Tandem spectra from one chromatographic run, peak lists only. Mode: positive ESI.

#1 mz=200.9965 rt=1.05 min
m/e = 97.9945,111.9824,115.9771,141.9735,149.9816,158.9587,159.9736,161.9802,172.9495,176.9565,177.9791,181.9911,182.0126,182.9903,185.1211,185.9905,189.1409,198.0842
Height = 506,300,999,480,266,266,306,333,280,346,460,266,340,293,406,393,380,313

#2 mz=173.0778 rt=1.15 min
m/e = 84.9574,97.8840,108.9873,109.0994,110.0067,114.1064,122.0207,131.0684,132.0033,149.9737,150.0137,151.0103,159.9716
Height = 484,50,242,464,343,646,333,454,999,535,555,323,636

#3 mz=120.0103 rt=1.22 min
m/e = 84.9615,88.0246,97.0278,98.9851,106.0377,113.9625
Height = 754,654,999,590,354,381

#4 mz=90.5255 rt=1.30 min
m/e = 78.9930,79.0160,87.0023,88.0215,89.0223
Height = 173,163,282,999,208

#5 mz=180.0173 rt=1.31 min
m/e = 84.9669,95.9739,98.9830,139.9246,144.0110,149.9693,157.9772,159.9722,162.0027,162.0206,164.0159,167.9785
Height = 686,445,554,999,445,409,650,602,433,722,229,686

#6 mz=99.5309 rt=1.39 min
m/e = 79.0689,88.0236,90.9440,97.0289,98.0200
Height = 135,626,466,999,415

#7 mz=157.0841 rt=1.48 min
m/e = 97.9688,98.9553,106.9876,114.9621,122.0408,125.0173,126.0442,128.9447,132.9761,133.0451,133.9801,138.9807,139.9823,157.0862
Height = 887,387,245,408,612,510,612,347,489,530,336,347,530,999

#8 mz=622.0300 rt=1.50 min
m/e = 213.9505,221.8804,227.9240,246.9355,247.9269,273.9258,305.8415,333.0150,390.8860,393.9695,413.9805,496.8414,512.7747,517.5173,540.0121,540.0384,540.9057,622.0376
Height = 142,174,116,191,236,186,125,125,154,154,142,128,121,150,118,123,125,999

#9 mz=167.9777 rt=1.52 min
m/e = 84.9586,98.9554,102.9727,116.9662,125.9551,125.9893,126.9708,130.9665,139.9810,140.0258,141.9569,143.9953,144.9630,145.0005,148.9801,149.9667,150.9620,167.9778
Height = 210,177,181,166,277,225,265,214,299,181,269,188,324,247,206,295,173,999

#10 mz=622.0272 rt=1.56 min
m/e = 82.0238,227.9629,230.9323,247.9299,270.9166,319.8469,351.8836,393.9837,426.3076,444.8250,453.2129,475.5024,476.0965,478.0115,478.9030,523.2725,576.3271,622.0316
Height = 189,271,181,177,208,216,208,224,205,212,260,240,169,244,240,169,173,999

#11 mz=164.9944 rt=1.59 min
m/e = 84.9577,88.9491,118.9441,118.9679,121.9750,124.0877,147.9698,148.9727,164.9952
Height = 266,403,999,314,467,435,395,427,677

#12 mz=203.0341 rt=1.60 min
m/e = 83.0463,84.9615,101.9865,102.0548,127.9534,130.0887,131.9696,142.8586,144.0000,159.9698,162.0081,162.0435,163.0067,163.9422,180.0145,181.0131,184.9859,185.0211
Height = 310,446,485,611,504,475,223,49,485,534,960,495,621,320,504,999,582,456

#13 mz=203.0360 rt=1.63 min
m/e = 101.9484,133.9804,135.9529,139.9836,159.9699,160.9715,161.9854,162.0051,162.9991,165.0234,175.1161,176.9970,179.1167,180.0200,180.9762,181.0124,184.9644,184.9888
Height = 603,458,999,437,468,656,448,947,489,572,624,541,822,479,572,416,531,416

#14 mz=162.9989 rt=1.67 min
m/e = 111.8625,120.9802,121.0611,121.9773,122.0585,122.1025,125.9819,139.9831,140.9802,143.9943,145.0196,147.9626,149.9791,154.9725,162.9977
Height = 53,280,70,243,62,164,432,999,230,411,193,21,66,226,571

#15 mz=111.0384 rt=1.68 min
m/e = 79.0135,81.0114,88.0197,90.0062,96.0095,97.0290,99.0108,100.0342,100.1098,106.0397,109.0167
Height = 405,398,685,272,405,580,999,321,182,447,224

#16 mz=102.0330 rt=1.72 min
m/e = 79.0166,79.0582,84.9571,88.0221,88.0531,89.0203,89.0334,91.0255,97.0291,100.0310,100.0937
Height = 547,130,260,999,40,189,85,302,835,279,59

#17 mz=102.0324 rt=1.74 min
m/e = 74.9428,79.0161,82.0236,84.9593,85.0271,88.0221,88.0902,91.0273,92.0278,93.0415,95.0098,97.0291,99.0183,100.0299
Height = 117,540,129,141,100,999,31,141,98,45,84,521,91,129

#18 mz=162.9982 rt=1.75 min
m/e = 80.9431,81.0254,82.9499,84.9655,97.9882,98.9550,121.9718,122.0537,138.9897,139.9852,140.0488,140.9837,141.9801,143.9988,148.9868,149.9810,150.9761,162.9948
Height = 204,46,23,328,208,166,564,88,236,999,310,208,180,264,148,139,199,273

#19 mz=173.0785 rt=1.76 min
m/e = 84.9593,87.0465,114.0929,115.0940,115.9552,132.0041,133.0034,141.9351,143.9985,149.9435,150.0125,150.0370,150.1247,151.9426,154.9422,155.1056,173.0758
Height = 302,410,690,381,388,367,309,388,381,381,302,388,79,230,374,288,999

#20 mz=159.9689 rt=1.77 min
m/e = 97.9652,98.9886,100.9346,113.9620,115.9787,125.9813,137.9857,139.9758,141.1024,141.9568,141.9741,143.1051,145.0142,147.0564,148.0587
Height = 485,476,590,495,580,314,999,333,400,647,285,304,542,552,647

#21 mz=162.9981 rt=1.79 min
m/e = 79.9463,80.9413,90.8794,97.9961,103.9451,113.9620,116.9655,117.0690,120.9797,121.9724,125.9814,138.9850,139.9817,140.9787,142.9887,143.9973,153.0130,162.9997
Height = 178,192,192,220,171,136,199,150,217,182,122,213,999,224,234,164,213,269

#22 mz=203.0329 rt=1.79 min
m/e = 98.9590,107.0902,116.9722,130.0802,142.9768,143.9953,150.9736,161.9897,162.0075,163.0063,172.9906,174.9416,178.9729,179.0015,180.0125,181.0020,181.9555,184.0777
Height = 591,817,548,505,548,483,601,473,999,623,494,677,569,655,612,526,687,505

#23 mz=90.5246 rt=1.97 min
m/e = 79.0145,88.0238
Height = 705,999

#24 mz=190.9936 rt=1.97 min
m/e = 80.9450,87.0484,108.9438,121.9706,123.9899,135.9593,139.9793,140.9822,144.9641,146.9578,149.9666,149.9880,165.9921,166.9805,167.9757,168.9774,169.9733,190.9945
Height = 253,187,166,273,178,161,571,169,161,169,258,181,172,313,999,256,184,330

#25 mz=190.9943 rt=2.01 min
m/e = 87.0469,105.9733,107.9545,119.0506,130.0871,131.9286,138.9881,139.9807,143.9930,148.9672,149.0337,149.9440,149.9670,152.9793,166.9771,167.9772,168.0046,168.9777
Height = 105,140,93,85,175,100,88,225,130,138,103,90,193,123,100,999,88,165

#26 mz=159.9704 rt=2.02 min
m/e = 78.9472,97.9710,113.9640,115.9772,118.9378,137.9866,141.0017,141.9626,141.9983,143.0441,144.0016
Height = 407,999,623,815,346,269,392,969,369,423,284

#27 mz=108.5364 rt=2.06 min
m/e = 80.0479,80.9881,87.0041,97.0246,100.0874
Height = 72,680,984,999,695

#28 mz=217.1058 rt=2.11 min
m/e = 139.0183,157.0710,158.0118,159.9722,166.9905,167.9811,171.9182,172.9939,176.9349,181.1365,184.9398,186.9243,193.9533,194.9509,206.9851,212.9566,214.9375,217.1089
Height = 524,262,630,271,301,233,291,291,999,407,718,427,640,446,737,359,553,562

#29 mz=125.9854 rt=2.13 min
m/e = 84.9582
Height = 999

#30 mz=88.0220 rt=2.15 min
m/e = 86.5096
Height = 999

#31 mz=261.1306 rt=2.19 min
m/e = 87.0429,97.9884,159.9768,161.9848,162.0126,162.9960,177.9817,179.0097,184.9664,191.0015,203.0292,203.9949,217.1023,219.9502,221.0487,237.9557,237.9823,261.1310
Height = 176,169,131,233,116,146,158,195,173,101,165,158,199,255,165,184,173,999

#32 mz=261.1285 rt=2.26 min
m/e = 101.9501,116.0046,121.0586,143.1030,144.0011,144.9546,162.0076,185.9872,187.9855,203.0434,204.0290,218.9900,222.0379,229.0805,229.9450,242.9366,259.1139,261.1320
Height = 295,197,281,305,206,239,202,197,239,375,183,263,253,235,220,249,281,999

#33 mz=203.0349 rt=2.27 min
m/e = 84.9594,115.9789,140.9965,142.0633,142.9486,142.9747,143.9725,143.9983,144.9930,145.9930,148.0881,150.9788,158.9802,161.0222,177.9765,178.9991,180.0184,201.0130
Height = 265,398,328,351,359,320,421,999,242,382,242,406,468,437,546,297,460,351

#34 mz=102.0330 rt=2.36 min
m/e = 79.0152,84.9608,85.0274,87.9339,88.0223,88.1055,89.0223,91.0314,91.9614,97.0273,97.0677,97.1245,98.0280,100.0303
Height = 582,230,162,106,999,87,122,276,57,506,81,79,76,119

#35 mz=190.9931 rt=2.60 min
m/e = 105.9781,108.9377,131.0938,134.0307,136.9582,139.9821,140.9848,142.9771,143.9988,144.9595,149.9680,166.9826,167.9518,167.9791,168.0034,168.9486,168.9767,174.0071
Height = 91,86,106,116,91,151,86,88,105,73,248,103,141,999,75,83,81,178

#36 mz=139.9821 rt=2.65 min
m/e = 82.0247,98.9545,108.9605,110.0590,113.9580,116.9679,117.9615,120.9799,121.9660,126.9622,139.9829
Height = 248,263,348,218,148,222,181,174,118,196,999

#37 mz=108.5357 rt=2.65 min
m/e = 86.0072,87.0374,88.0195,91.9727,97.0303,98.9987
Height = 999,661,633,239,971,675

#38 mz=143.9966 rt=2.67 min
m/e = 84.0438,84.9590,97.0970,99.0431,101.9482,102.9766,104.0102,105.0102,117.9659,120.9822,122.0210,122.9363,123.9702,125.9906,127.0327,131.9625
Height = 418,854,409,463,372,291,500,427,390,127,999,82,309,936,209,509

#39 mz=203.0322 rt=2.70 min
m/e = 98.9849,101.0569,101.9482,126.9812,130.0805,133.9755,143.9941,144.0991,144.9883,145.0147,160.9773,162.0087,169.9762,178.9966,180.0194,180.9999,191.0128,203.0337
Height = 268,362,376,449,456,391,348,355,203,311,311,999,290,253,376,297,311,319

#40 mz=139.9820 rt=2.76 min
m/e = 82.0287,84.9567,97.9548,98.9589,108.9644,109.0329,113.9641,114.9809,116.9670,119.0304,120.9732,121.9636,124.8525,126.1042,128.9195,131.9691,134.8857,139.9828
Height = 246,174,121,193,125,152,143,171,426,177,140,143,44,34,84,159,162,999

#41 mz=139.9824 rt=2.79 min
m/e = 81.9444,82.0254,88.0212,98.9540,116.9636,117.9656,118.9329,126.9720,138.0000,139.9822
Height = 122,999,175,165,344,140,165,115,208,795

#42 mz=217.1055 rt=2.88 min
m/e = 97.0577,105.0325,131.9624,145.0144,148.9845,159.0101,172.0976,172.9516,177.9870,191.0124,194.9448,197.8990,201.9357,206.9274,217.1055
Height = 36,235,350,328,307,335,371,100,364,257,464,78,36,128,999

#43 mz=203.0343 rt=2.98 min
m/e = 98.9848,101.9531,132.9670,134.9852,135.9687,143.9986,144.9870,160.9869,162.0103,178.9991,180.0186,181.0130,186.9240,187.1170,189.1349,193.0596,194.9510,199.9573
Height = 433,628,416,407,354,999,345,416,875,424,513,610,442,354,645,407,371,362

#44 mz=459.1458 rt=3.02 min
m/e = 137.1302,159.0644,181.0459,182.1353,215.0972,241.0701,242.0717,269.1190,280.0097,285.0558,304.0421,315.0074,335.9920,342.8967,349.0131,354.0565,400.2721,406.7579
Height = 154,182,157,145,134,999,123,160,115,118,131,123,160,151,134,123,145,115

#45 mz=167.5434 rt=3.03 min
m/e = 82.0236,84.9609,97.9647,98.9728,111.9736,116.9679,124.0452,125.9837,126.9510,128.0159,131.9280,136.9440,139.9830,141.0412,143.9987,146.9625,148.9723,155.9735
Height = 604,837,674,628,674,511,697,999,860,500,569,662,500,732,801,628,535,872

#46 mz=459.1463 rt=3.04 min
m/e = 156.9211,159.0688,181.0503,239.0938,241.0699,242.0714,264.9120,269.1191,278.7636,292.9308,325.0836,360.7999,388.1148,389.9461,395.1496,417.0960,436.8552,457.2587
Height = 133,169,175,220,999,296,144,178,150,144,135,144,135,144,209,141,215,189

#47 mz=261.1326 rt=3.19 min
m/e = 99.0424,143.9991,144.9937,160.9822,162.0065,171.1864,181.0161,182.0581,195.9771,203.0368,217.9591,218.9788,221.0503,225.0427,230.1356,236.9749,255.9963,261.1305
Height = 279,197,189,206,201,154,201,219,382,497,193,232,283,163,232,279,189,999

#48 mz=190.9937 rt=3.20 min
m/e = 90.9006,97.9594,104.9778,105.9578,111.0502,121.9699,125.9841,130.0855,139.9826,148.0884,149.9678,150.9644,166.9777,167.9772,168.0224,168.9759,171.1552,190.9965
Height = 75,98,100,95,127,80,102,117,85,88,237,71,83,999,73,86,78,83

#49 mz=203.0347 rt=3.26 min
m/e = 102.0609,116.9836,141.9690,142.9395,143.9964,144.9935,162.0069,167.1090,171.0670,172.8268,179.0130,179.9746,180.0226,181.0164,181.9994,184.0139,187.1340,194.0783
Height = 408,288,352,480,999,304,431,328,599,344,288,488,464,336,320,503,320,496

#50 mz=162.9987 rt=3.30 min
m/e = 84.9614,101.1028,107.0699,109.9882,121.9796,122.9717,125.9996,138.9854,139.9820,140.0586,141.9832,143.9957,145.1105,146.0292,149.0649,149.9844,151.0693,160.0802
Height = 200,383,405,184,313,324,227,227,999,173,211,502,324,189,389,351,275,351

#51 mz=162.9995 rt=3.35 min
m/e = 80.9452,87.0413,101.9885,121.9707,122.0520,122.9674,127.0934,134.0102,137.0539,138.9832,139.9829,140.0376,140.9874,143.9967,145.0939,149.0626,159.9748,162.9998
Height = 261,137,444,679,255,287,294,222,52,327,999,294,209,294,33,327,385,431

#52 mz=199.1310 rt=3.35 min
m/e = 106.9918,113.9879,115.9599,125.9819,139.9835,141.0322,141.0842,156.1384,156.9639,157.9868,159.9684,175.8771,175.9720,176.0169,181.0081,183.1479,184.1540,199.1307
Height = 152,228,148,162,112,148,188,284,214,191,168,125,115,204,155,168,105,999

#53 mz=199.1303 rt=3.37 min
m/e = 112.9560,126.0951,130.0869,156.1368,156.9731,159.0650,160.0017,162.1262,164.0610,175.9844,176.9537,177.9787,180.1043,182.9625,183.1507,194.0522,197.1749,199.1303
Height = 38,59,40,108,39,59,46,37,66,58,34,41,35,53,105,47,35,999

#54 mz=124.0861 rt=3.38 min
m/e = 100.0318,104.1417,106.0003,124.0883
Height = 374,305,187,999

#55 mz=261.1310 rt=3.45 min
m/e = 87.0426,101.0164,101.0554,131.9757,136.1167,143.9934,145.0691,160.9864,162.0055,173.9225,186.1138,186.1413,202.0114,203.0782,227.9649,230.1102,259.1186,261.1343
Height = 237,360,221,324,278,433,355,438,376,273,438,211,288,227,288,227,227,999

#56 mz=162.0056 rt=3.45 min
m/e = 80.9412,84.9531,97.9664,101.0924,117.0344,117.9740,121.9724,128.0561,138.9848,139.9820,142.0343,145.0787,149.0594
Height = 715,579,506,641,173,308,740,641,604,974,432,999,542

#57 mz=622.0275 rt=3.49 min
m/e = 165.0632,209.9810,373.9338,428.4099,448.4742,456.9770,471.8654,475.9927,489.7869,516.8997,525.0088,533.9617,539.9860,548.5267,613.3909,615.7665,618.7055,622.0255
Height = 318,337,369,363,325,299,299,293,299,331,331,286,325,439,344,414,407,999

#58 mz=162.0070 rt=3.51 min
m/e = 84.9595,92.0259,103.0530,119.0781,121.9724,127.0951,131.0524,136.0705,137.0579,138.9756,139.9830,142.9863,143.9948,145.0741,145.0980,145.8438,152.0798,162.0090
Height = 279,258,200,204,229,133,246,366,258,100,999,142,400,329,162,179,187,316

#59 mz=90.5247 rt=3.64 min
m/e = 79.0192,88.0225,89.0222
Height = 122,999,111

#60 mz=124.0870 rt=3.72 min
m/e = 78.9806,97.9905,124.0870
Height = 264,211,999

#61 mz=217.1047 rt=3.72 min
m/e = 97.9924,103.8724,114.9621,134.9692,156.9986,158.0816,169.9892,170.9834,174.9605,175.0394,176.9887,177.9820,193.9448,198.0224,205.1156,215.0860,217.1049
Height = 228,18,18,235,128,143,182,143,168,178,68,157,164,193,43,164,999

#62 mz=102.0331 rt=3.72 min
m/e = 79.0159,79.0884,82.0220,84.9705,88.0221,97.0282,100.0334
Height = 453,24,177,77,999,603,270

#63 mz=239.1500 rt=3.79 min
m/e = 109.1016,133.0816,157.0058,174.9339,174.9655,195.0092,197.0775,211.9539,215.0040,217.9086,221.0100
Height = 999,653,627,577,512,743,666,538,551,333,487

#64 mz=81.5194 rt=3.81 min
m/e = 78.2627,79.0161,79.5166
Height = 81,999,439

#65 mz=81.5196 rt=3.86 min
m/e = 75.6362,77.5643,79.0159
Height = 36,36,999

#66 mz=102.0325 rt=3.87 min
m/e = 79.0168,84.9574,88.0225,88.0920,91.0300,97.0270,98.0180
Height = 340,72,999,38,112,436,109

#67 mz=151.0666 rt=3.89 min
m/e = 89.0556,99.0063,105.1361,111.0056,119.0194,123.9697,130.0255,141.0551,149.0578,151.0662
Height = 661,749,632,250,426,882,632,544,999,691

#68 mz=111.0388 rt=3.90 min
m/e = 77.9956,79.0226,83.0675,86.0512,87.0027,88.0226,88.1256,90.0094,96.0065,97.0268,98.9331,99.0114,100.0138,100.0277,108.0158,109.0333
Height = 318,174,50,278,308,537,99,318,239,999,45,259,288,253,353,268

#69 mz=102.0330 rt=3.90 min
m/e = 79.0191,88.0239,97.0261
Height = 465,999,542

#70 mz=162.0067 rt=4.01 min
m/e = 85.8966,97.9923,98.9868,99.0659,102.9705,119.0436,121.9748,125.9905,127.0931,129.0642,137.9885,138.9864,139.9832,140.0608,144.0441,151.0664,160.0751,162.0063
Height = 30,359,275,197,299,377,479,347,180,144,239,425,999,60,197,305,383,263

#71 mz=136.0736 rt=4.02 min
m/e = 94.0642,105.1447,116.9574,130.9777,131.0004,136.0738
Height = 213,155,206,180,206,999

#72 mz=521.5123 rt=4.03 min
m/e = 111.0730,236.9959,309.9577,352.8872,379.1822,393.0583,399.1599,401.2520,405.1003,424.4619,426.4180,430.9460,480.0171,493.0104,498.4961,499.3033,507.9995,513.9633
Height = 512,586,520,388,380,471,405,413,479,429,454,537,561,429,999,570,537,462

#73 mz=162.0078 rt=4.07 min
m/e = 84.9591,97.9925,101.9523,119.0482,121.9663,125.9853,128.0439,134.9809,137.9888,139.0488,139.9823,140.0329,143.9928,144.9933,145.0411,149.0650,151.0618,160.0703
Height = 579,327,302,314,240,401,426,210,296,314,999,222,530,216,302,228,364,278

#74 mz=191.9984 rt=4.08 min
m/e = 90.9044,116.0006,116.9640,131.0917,139.0464,142.9892,148.9849,152.1196,157.0336,167.9778,168.0275,168.9721,170.9550,172.9520,174.9554,175.9904,177.0391,186.0528
Height = 203,140,133,245,196,196,140,129,175,999,157,143,224,136,196,133,189,150

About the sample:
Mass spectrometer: maXis
Study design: Skin swabs from Hadza people and from chimpanzees, plus environmental items such as repellents, were profiled by untargeted LC-MS/MS. The design compares skin of different body sites and species against control blanks.
Sample: method: C18 reversed-phase, positive mode, maXis; run type: blank
Data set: Skin of the Hadza - C18-LC-MS/MS Positive Polarity
MassIVE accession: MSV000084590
